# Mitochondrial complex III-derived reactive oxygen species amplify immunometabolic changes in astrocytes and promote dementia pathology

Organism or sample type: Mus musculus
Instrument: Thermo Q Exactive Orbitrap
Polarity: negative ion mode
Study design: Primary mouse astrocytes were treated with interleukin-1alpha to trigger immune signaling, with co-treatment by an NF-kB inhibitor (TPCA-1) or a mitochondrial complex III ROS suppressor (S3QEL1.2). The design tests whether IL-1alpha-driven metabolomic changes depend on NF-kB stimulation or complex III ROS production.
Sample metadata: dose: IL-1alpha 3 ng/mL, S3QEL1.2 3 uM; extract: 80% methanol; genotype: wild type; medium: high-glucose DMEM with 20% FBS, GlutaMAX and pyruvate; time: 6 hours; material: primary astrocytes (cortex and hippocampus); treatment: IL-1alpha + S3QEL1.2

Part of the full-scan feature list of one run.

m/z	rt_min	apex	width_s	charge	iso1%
233.046	2.10	6.1e5	10	-	-
293.176	2.12	5.8e5	15	1	24
199.170	2.16	2.4e6	12	1	13
554.346	2.25	5.3e5	22	1	30
171.139	2.31	6.1e5	13	1	11
141.017	2.33	2.1e6	43	-	-
157.123	2.44	1.2e6	12	1	11
141.017	2.62	2.3e6	15	-	-
143.108	2.64	6.8e5	20	1	10
187.007	2.66	1.4e6	11	1	9
141.017	2.75	2.3e6	8	-	-
242.176	2.88	8.4e5	7	1	14
129.092	2.91	4.4e5	8	1	8
175.097	2.93	1.4e6	5	1	8
141.017	2.95	2.6e6	12	-	-
112.986	3.13	1.9e7	9	1	2
112.999	3.26	5.4e5	10	-	-
129.056	3.39	1.8e6	42	1	7
98.949	3.71	6.6e5	13	-	-
146.966	4.07	1.5e6	29	-	-
168.066	4.16	1.3e6	19	1	9
88.004	4.34	4.5e5	113	-	-
112.999	4.36	5.6e5	105	-	-
353.049	4.45	7.1e6	21	1	21
111.020	4.69	8.1e5	20	1	6
146.966	4.71	2.0e6	13	-	-
209.949	4.71	3.9e5	5	1	11
119.035	4.78	2.0e6	113	-	-
192.067	4.80	3.8e5	19	1	11
141.017	4.98	3.3e6	113	-	-
190.054	5.18	3.8e5	15	-	-
178.051	5.27	1.7e6	15	1	9
112.999	5.45	5.3e5	27	-	-
112.052	5.72	2.1e6	15	1	4
141.017	5.90	4.0e6	55	-	-
119.035	5.99	2.3e6	72	-	-
165.077	6.18	4.6e5	15	1	7
135.031	6.21	6.5e5	7	-	-
122.025	6.21	3.8e5	12	-	-
135.031	6.34	1.3e6	13	1	6
122.025	6.34	3.7e5	5	-	-
122.025	6.52	3.8e5	9	-	-
164.071	6.58	1.6e7	5	-	-
88.004	6.58	4.6e5	98	1	3
192.033	6.62	5.9e6	13	1	7
114.056	6.62	5.4e5	15	1	5
122.025	6.62	4.1e5	14	-	-
103.040	6.66	6.5e5	15	1	5
87.009	6.68	1.9e6	6	-	-
179.035	6.68	9.5e5	15	1	11
164.071	6.70	4.0e7	12	1	10
306.083	6.70	7.3e5	15	1	21
147.045	6.70	6.9e5	14	1	10
146.966	6.70	6.3e5	16	-	-
246.074	6.70	5.9e5	17	1	12
155.002	6.77	5.5e5	271	1	3
87.009	6.87	7.7e6	15	1	4
155.002	6.89	5.1e5	6	-	-
130.081	6.91	3.8e5	9	-	-
130.087	6.95	6.8e7	13	1	7
122.025	6.95	4.4e5	22	-	-
132.012	6.97	1.0e6	13	1	4
130.082	6.99	4.1e5	15	-	-
254.080	7.11	4.0e5	15	1	10
218.103	7.13	9.9e6	15	1	10
281.099	7.13	5.4e5	15	1	10
155.002	7.13	5.4e5	15	-	-
267.073	7.18	4.2e5	15	1	12
122.025	7.26	4.1e5	16	-	-
117.019	7.28	4.5e5	251	-	-
272.099	7.30	9.9e5	16	1	15
130.082	7.32	3.9e5	11	-	-
212.090	7.34	7.2e5	24	1	9
130.051	7.36	5.0e5	14	-	-
166.018	7.47	7.9e5	13	1	4
144.066	7.47	4.9e5	14	1	8
190.018	7.49	7.0e5	19	1	7
181.072	7.49	5.8e5	15	1	6
141.017	7.51	4.6e6	173	1	5
122.025	7.55	4.2e5	19	-	-
181.050	7.62	6.5e5	17	1	9
103.040	7.66	7.1e5	17	1	5
155.002	7.68	5.8e5	34	-	-
203.082	7.70	5.5e6	15	1	12
285.086	7.70	4.6e5	17	1	14
148.044	7.74	7.8e6	11	1	6
230.047	7.76	5.2e5	18	1	8
290.055	7.76	5.1e5	14	-	-
160.061	7.79	3.8e5	11	1	7
89.024	7.81	7.7e6	4	-	-
89.024	7.87	4.4e7	5	-	-
124.040	7.87	7.2e5	367	-	-
243.062	7.91	6.1e5	15	1	12
155.002	7.91	5.3e5	5	-	-
101.024	7.93	4.2e5	72	-	-
187.042	8.00	1.6e7	15	1	7
186.045	8.00	4.2e6	15	1	2
171.027	8.00	9.8e5	16	1	6
261.046	8.00	6.3e5	13	1	15
201.038	8.00	5.6e5	10	1	8
